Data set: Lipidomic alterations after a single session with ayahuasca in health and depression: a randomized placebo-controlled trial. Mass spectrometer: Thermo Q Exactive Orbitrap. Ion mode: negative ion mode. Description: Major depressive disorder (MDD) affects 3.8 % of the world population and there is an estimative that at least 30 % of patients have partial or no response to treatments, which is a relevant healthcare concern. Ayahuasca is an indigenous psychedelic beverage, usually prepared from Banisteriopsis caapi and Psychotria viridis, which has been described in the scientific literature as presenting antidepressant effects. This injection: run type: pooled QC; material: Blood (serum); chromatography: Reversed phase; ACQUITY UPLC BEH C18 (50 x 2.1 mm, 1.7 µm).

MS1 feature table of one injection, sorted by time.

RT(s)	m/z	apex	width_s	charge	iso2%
655	660.554	2.0e5	9	-	-
656	759.403	3.7e5	15	-	-
656	472.917	2.7e5	4	-	-
656	174.992	2.5e5	7	-	-
656	483.001	2.2e5	9	-	-
656	592.922	2.0e5	3	-	-
656	529.463	3.8e5	4	-	-
656	853.535	2.0e5	6	-	-
656	399.203	1.9e5	6	-	-
657	306.027	3.8e5	44	-	-
657	561.288	2.7e5	6	-	-
657	202.997	2.6e5	19	-	-
657	489.270	2.0e5	8	-	-
658	380.033	2.9e5	26	-	-
658	475.255	2.6e5	5	-	-
658	345.192	2.3e5	4	-	-
658	226.145	2.1e5	4	-	-
658	327.190	1.9e5	4	-	-
658	379.198	1.6e5	7	-	-
659	925.809	3.5e5	6	1	-
659	549.365	3.1e5	9	-	-
659	248.080	2.8e5	10	-	-
659	321.155	1.9e5	6	-	-
659	952.828	3.1e5	4	-	-
659	487.290	3.0e5	24	-	-
659	456.935	2.6e5	19	-	-
659	200.174	2.1e5	12	-	-
659	287.187	2.1e5	3	-	-
660	627.559	4.3e5	6	-	-
660	198.976	3.0e5	11	-	-
660	151.040	2.2e5	21	-	-
661	503.286	2.9e5	18	-	-
661	401.182	2.0e5	6	-	-
661	338.240	2.4e5	24	-	-
661	289.129	2.3e5	16	-	-
661	301.011	2.3e5	4	-	-
661	931.515	2.1e5	8	-	-
661	341.233	2.0e5	5	-	-
662	297.008	4.0e5	29	-	-
662	484.313	2.5e5	9	-	-
663	833.796	2.7e5	5	-	-
663	419.265	2.3e5	8	-	-
663	405.213	2.1e5	6	-	-
664	875.571	4.4e5	14	-	-
664	216.918	2.5e5	51	-	-
664	140.972	2.1e5	12	-	-
664	405.268	3.2e5	20	-	-
664	300.081	2.7e5	29	-	-
664	312.973	2.5e5	6	-	-
665	417.322	3.0e5	17	-	-
665	417.250	2.8e5	10	-	-
665	702.597	2.7e5	14	-	-
665	915.559	2.6e5	11	-	-
665	116.929	2.4e5	10	-	-
665	495.442	2.2e5	7	-	-
665	373.223	2.0e5	4	-	-
666	982.562	3.3e5	11	-	-
666	543.230	2.8e5	12	-	-
666	860.567	2.4e5	5	-	-
666	377.967	2.0e5	9	-	-
666	661.549	2.6e5	6	-	-
667	877.531	3.5e5	11	-	-
667	301.129	2.6e5	14	-	-
667	491.247	2.4e5	6	-	-
667	395.389	2.4e5	8	-	-
667	309.173	2.2e5	6	-	-
667	303.145	2.1e5	9	-	-
667	385.188	2.1e5	4	-	-
668	750.556	4.1e5	5	-	-
668	469.029	3.4e5	86	-	-
668	919.568	2.9e5	11	-	-
668	215.129	2.4e5	15	-	-
668	257.212	2.3e5	7	-	-
668	215.165	2.2e5	7	-	-
668	831.816	1.8e5	4	-	-
668	401.182	1.7e5	7	-	-
668	141.011	4.0e5	17	-	-
668	909.563	3.8e5	14	-	-
668	951.564	3.3e5	9	-	-
668	213.015	2.6e5	14	-	-
668	178.124	2.4e5	15	-	-
668	203.983	2.1e5	15	-	-
669	550.565	3.7e5	10	-	-
669	937.595	3.1e5	14	-	-
669	876.575	2.8e5	8	-	-
669	949.570	2.0e5	4	-	-
670	459.327	3.3e5	8	-	-
670	209.969	3.0e5	5	-	-
670	1006.581	3.0e5	12	-	-
670	200.174	2.8e5	9	-	-
670	270.252	2.8e5	3	-	-
670	371.171	2.8e5	6	-	-
670	383.144	2.5e5	4	-	-
670	216.989	2.3e5	17	-	-
670	879.530	2.2e5	6	-	-
671	676.292	3.1e5	6	-	-
671	617.323	2.7e5	4	-	-
671	172.142	2.2e5	8	-	-
671	379.198	2.1e5	3	-	-
671	1005.554	3.4e5	9	-	-
672	925.577	4.3e5	16	-	-
672	492.962	2.7e5	12	-	-
672	285.171	2.5e5	9	-	-
673	621.001	3.8e5	18	-	-
673	373.223	3.6e5	16	-	-
673	1003.606	3.6e5	13	-	-
673	284.030	3.1e5	10	-	-
673	255.124	3.1e5	16	-	-
673	1075.592	3.0e5	12	-	-
673	479.484	3.7e5	18	-	-
673	853.538	2.2e5	5	-	-
673	227.092	2.1e5	3	-	-
673	215.165	1.9e5	5	-	-
673	102.851	1.9e5	6	-	-
674	926.579	3.4e5	11	-	-
674	898.611	3.1e5	5	-	-
674	313.129	2.8e5	6	-	-
675	489.191	3.3e5	17	-	-
676	747.582	3.9e5	14	1	-
676	850.633	3.6e5	17	-	-
676	871.593	3.6e5	11	1	87
676	881.622	3.5e5	19	-	-
676	350.948	3.4e5	46	-	-
676	1076.594	3.0e5	4	-	-
676	327.145	2.8e5	7	-	-
676	315.181	2.7e5	21	-	-
676	977.922	2.6e5	18	-	-
676	261.134	2.4e5	6	-	-
676	457.245	2.0e5	4	-	-
676	102.851	1.9e5	7	-	-
676	980.605	3.8e5	12	-	-
676	756.569	3.1e5	14	-	-
676	1112.569	2.7e5	7	-	-
677	905.585	3.9e5	16	-	-
677	722.514	3.7e5	8	-	-
677	782.592	3.7e5	12	-	-
677	325.201	2.2e5	5	-	-
678	473.239	2.4e5	6	-	-
678	465.987	2.2e5	23	-	-
678	483.173	2.2e5	4	-	-
678	341.161	1.7e5	4	-	-
679	999.863	3.2e5	10	-	-
679	301.011	2.9e5	35	-	-
679	217.014	4.1e5	5	-	-
679	849.632	4.0e5	17	-	-
679	237.993	2.0e5	8	-	-
680	931.607	3.7e5	19	-	-
680	369.127	2.5e5	9	-	-
680	764.599	2.4e5	10	-	-
680	140.972	1.8e5	13	-	-
681	843.854	4.2e5	9	1	-
681	432.950	2.5e5	4	-	-
681	243.087	1.9e5	5	-	-
681	981.603	2.7e5	4	-	-
681	494.342	2.6e5	9	-	-
681	457.281	2.4e5	6	-	-
682	464.016	3.6e5	61	-	-
682	306.026	2.8e5	26	-	-
682	700.617	2.7e5	22	-	-
682	491.248	2.3e5	11	-	-
682	448.997	1.9e5	14	-	-
683	509.354	3.4e5	9	-	-
683	358.962	3.3e5	62	-	-
683	141.062	1.7e5	9	-	-
683	385.223	1.6e5	7	-	-
684	521.530	3.8e5	15	-	-
684	276.959	3.6e5	89	-	-
684	503.286	2.7e5	10	-	-
684	476.983	2.4e5	15	-	-
684	885.900	3.3e5	6	-	-
684	807.621	2.9e5	6	-	-
684	457.999	2.5e5	17	-	-
684	343.140	2.2e5	6	-	-
684	485.308	2.1e5	21	-	-
684	229.181	2.0e5	9	-	-
684	523.255	2.0e5	6	-	-
685	422.302	3.2e5	90	-	-
685	198.113	2.2e5	9	-	-
685	483.173	2.1e5	10	-	-
686	359.244	2.5e5	7	-	-
686	311.150	2.2e5	8	-	-
686	377.218	1.9e5	6	-	-
687	217.012	3.5e5	29	-	-
687	519.149	2.7e5	21	-	-
687	495.225	2.1e5	4	-	-
687	214.109	2.0e5	7	-	-
687	340.294	2.0e5	5	-	-
687	451.211	1.9e5	5	-	-
687	473.280	3.6e5	54	-	-
687	535.546	3.1e5	13	-	-
687	309.111	2.7e5	5	-	-
687	367.153	2.2e5	6	-	-
687	193.962	1.8e5	9	-	-
687	238.989	1.7e5	10	-	-
688	394.270	2.4e5	25	-	-
688	436.182	2.2e5	6	-	-
688	347.208	2.2e5	12	-	-
688	432.951	2.1e5	16	-	-
688	213.077	1.9e5	5	-	-
689	182.989	1.9e5	4	-	-
689	149.061	1.9e5	6	-	-
689	281.174	1.9e5	8	-	-
689	280.979	3.2e5	83	-	-
689	357.156	2.6e5	14	-	-
689	110.976	2.0e5	7	-	-
689	233.103	1.7e5	6	-	-
690	703.733	3.7e5	9	-	-
690	848.654	3.3e5	12	-	-
690	401.181	2.9e5	15	-	-
690	355.010	1.9e5	6	-	-
691	217.014	3.9e5	30	-	-
691	704.737	2.7e5	5	-	-
691	459.224	2.6e5	16	-	-
692	470.279	3.3e5	21	-	-
692	203.983	2.3e5	4	-	-
692	315.254	2.1e5	11	-	-
692	171.066	1.9e5	7	-	-
692	341.306	1.9e5	10	-	-
692	159.103	2.6e5	46	-	-
692	351.122	2.2e5	14	-	-
692	441.018	2.1e5	15	-	-
692	234.976	1.8e5	5	-	-
693	257.052	2.8e5	29	-	-
693	475.175	2.7e5	17	-	-
693	198.975	2.5e5	17	-	-
693	355.176	2.4e5	6	-	-
693	150.002	2.3e5	11	-	-
693	563.577	2.3e5	4	-	-
693	469.158	2.2e5	17	-	-
693	216.989	2.1e5	9	-	-
693	329.197	1.8e5	6	-	-
694	170.911	3.0e5	13	-	-
694	471.260	2.3e5	8	-	-
694	409.332	2.2e5	6	-	-
694	353.306	2.1e5	13	-	-
694	377.182	2.0e5	11	-	-
694	169.051	1.7e5	9	-	-
694	224.023	1.7e5	4	-	-
694	745.781	4.1e5	6	1	-
694	401.254	2.3e5	9	-	-
694	144.111	2.0e5	14	-	-
694	349.142	2.0e5	6	-	-
694	335.126	1.9e5	11	-	-
694	465.468	1.7e5	6	-	-
694	423.421	1.7e5	7	-	-
695	591.318	2.9e5	15	-	-
695	299.223	2.8e5	12	-	-
695	319.140	2.4e5	17	-	-
695	477.325	2.1e5	3	-	-
695	359.244	1.8e5	6	-	-
695	217.088	1.6e5	4	-	-
696	847.651	3.4e5	17	-	-
696	423.179	2.8e5	30	-	-
696	243.087	2.2e5	9	-	-
696	231.087	2.2e5	13	-	-
696	540.346	2.2e5	10	-	-
696	396.147	2.1e5	5	-	-
696	413.254	1.9e5	7	-	-
697	494.341	1.9e5	7	-	-
697	375.179	1.8e5	8	-	-
697	759.796	3.7e5	8	1	-
697	489.191	2.5e5	45	-	-
697	413.290	1.6e5	4	-	-
698	473.276	3.9e5	11	-	-
698	383.143	3.0e5	17	-	-
698	255.088	2.0e5	5	-	-
698	397.223	2.0e5	9	-	-
698	311.150	1.9e5	4	-	-
698	244.998	1.8e5	12	-	-
699	643.555	4.0e5	104	-	-
699	173.004	3.0e5	43	-	-
699	419.239	2.5e5	16	-	-
699	204.000	2.5e5	24	-	-
699	187.010	2.0e5	17	-	-
699	202.997	1.9e5	6	-	-
699	621.001	2.5e5	17	-	-
699	253.107	2.4e5	12	-	-
699	311.127	2.3e5	6	-	-
700	289.166	4.0e5	109	-	-
700	369.128	2.7e5	17	-	-
700	277.129	2.4e5	14	-	-
700	337.142	2.0e5	7	-	-
700	317.124	1.9e5	7	-	-
700	208.015	1.9e5	14	-	-
700	575.344	1.6e5	9	-	-
701	787.828	3.5e5	7	-	-
701	670.574	2.8e5	29	-	-
701	668.602	2.6e5	25	-	-
701	431.265	2.6e5	23	-	-
701	101.061	2.5e5	18	-	-
701	383.317	2.5e5	9	-	-
701	178.978	2.3e5	6	-	-
701	382.341	2.2e5	10	-	-
701	159.976	2.1e5	14	-	-
701	355.322	1.6e5	9	-	-
702	531.283	3.2e5	40	-	-
702	801.843	3.1e5	7	-	-
702	447.271	2.8e5	37	-	-
702	385.260	2.8e5	14	-	-
702	483.173	2.7e5	4	-	-
702	501.270	2.3e5	8	-	-
702	489.233	1.6e5	6	-	-
702	389.290	2.9e5	19	-	-
702	141.012	2.3e5	17	-	-
703	173.082	4.2e5	81	-	-
703	494.224	2.5e5	3	-	-
703	353.216	2.0e5	9	-	-
703	391.234	1.8e5	4	-	-
703	461.313	1.6e5	6	-	-
704	261.134	3.5e5	24	-	-
704	424.388	2.3e5	18	-	-
704	418.216	2.1e5	4	-	-
704	110.976	2.1e5	9	-	-
704	515.284	2.1e5	7	-	-
704	150.002	1.9e5	6	-	-
704	427.306	1.8e5	5	-	-
704	467.206	2.7e5	11	-	-
704	515.322	2.3e5	14	-	-
704	341.223	1.9e5	4	-	-
705	445.208	3.6e5	53	-	-
705	387.239	2.5e5	17	-	-
705	392.156	2.4e5	5	-	-
705	536.271	2.3e5	14	-	-
705	281.174	2.2e5	13	-	-
705	443.045	2.2e5	13	-	-
705	187.061	2.2e5	14	-	-
705	297.207	1.9e5	19	-	-
705	425.364	1.8e5	9	-	-
705	216.918	1.7e5	9	-	-
706	285.135	4.2e5	72	-	-
706	313.129	3.4e5	90	-	-
706	100.934	2.8e5	37	-	-
706	347.208	2.7e5	54	-	-
706	829.874	2.6e5	4	-	-
706	243.196	2.6e5	6	-	-
706	627.018	2.3e5	12	-	-
706	247.119	2.0e5	5	-	-
706	427.234	2.0e5	9	-	-
707	192.139	4.4e5	76	-	-
707	270.252	3.8e5	79	-	-
707	357.228	2.6e5	45	-	-
707	365.236	2.5e5	12	-	-
707	385.223	2.5e5	19	-	-
707	355.176	2.4e5	13	-	-
707	213.077	2.2e5	10	-	-
707	320.110	2.2e5	24	-	-
707	375.179	2.1e5	4	-	-
707	1164.896	1.9e5	7	-	-
707	203.093	1.7e5	4	-	-
707	559.348	1.7e5	6	-	-
707	309.205	3.8e5	95	-	-
707	183.103	3.6e5	115	-	-
707	269.139	3.5e5	103	-	-
707	843.889	3.1e5	3	-	-
707	329.197	2.5e5	18	-	-
707	349.142	2.2e5	7	-	-
707	306.026	2.1e5	6	-	-
707	353.173	1.8e5	4	-	-
708	323.221	3.7e5	124	-	-
708	531.317	3.7e5	60	-	-
708	503.286	3.5e5	69	-	-
708	457.999	2.5e5	11	-	-
708	197.118	2.3e5	6	-	-
708	253.108	2.1e5	6	-	-
708	287.045	2.0e5	10	-	-
709	369.192	2.1e5	10	-	-
710	487.255	2.9e5	30	-	-
710	387.275	2.3e5	22	-	-
710	455.265	2.3e5	4	-	-
710	166.087	2.0e5	9	-	-
710	131.071	1.9e5	6	-	-
710	499.291	1.9e5	8	-	-
710	433.208	4.2e5	56	-	-
710	311.223	4.0e5	64	-	-
710	447.224	3.6e5	68	-	-
710	301.202	3.5e5	85	-	-
710	433.244	3.5e5	87	-	-
710	256.200	3.2e5	90	-	-
710	389.290	2.5e5	4	-	-
710	231.087	2.5e5	11	-	-
710	409.332	2.5e5	53	-	-
710	670.574	2.4e5	6	-	-
710	399.275	2.4e5	6	-	-
710	341.160	2.3e5	14	-	-
710	627.018	2.2e5	6	-	-
710	413.327	2.2e5	4	-	-
710	361.150	2.1e5	4	-	-
711	417.249	4.1e5	83	-	-
711	419.228	3.7e5	84	-	-
711	403.270	3.3e5	101	-	-
711	487.291	2.9e5	82	-	-
711	135.045	2.8e5	48	-	-
711	231.124	2.7e5	8	-	-
711	144.111	2.4e5	9	-	-
711	187.010	2.3e5	10	-	-
711	137.061	2.2e5	6	-	-
712	361.223	4.2e5	81	-	-
712	507.478	4.0e5	117	-	-
712	199.134	3.7e5	98	-	-
712	213.015	3.2e5	70	-	-
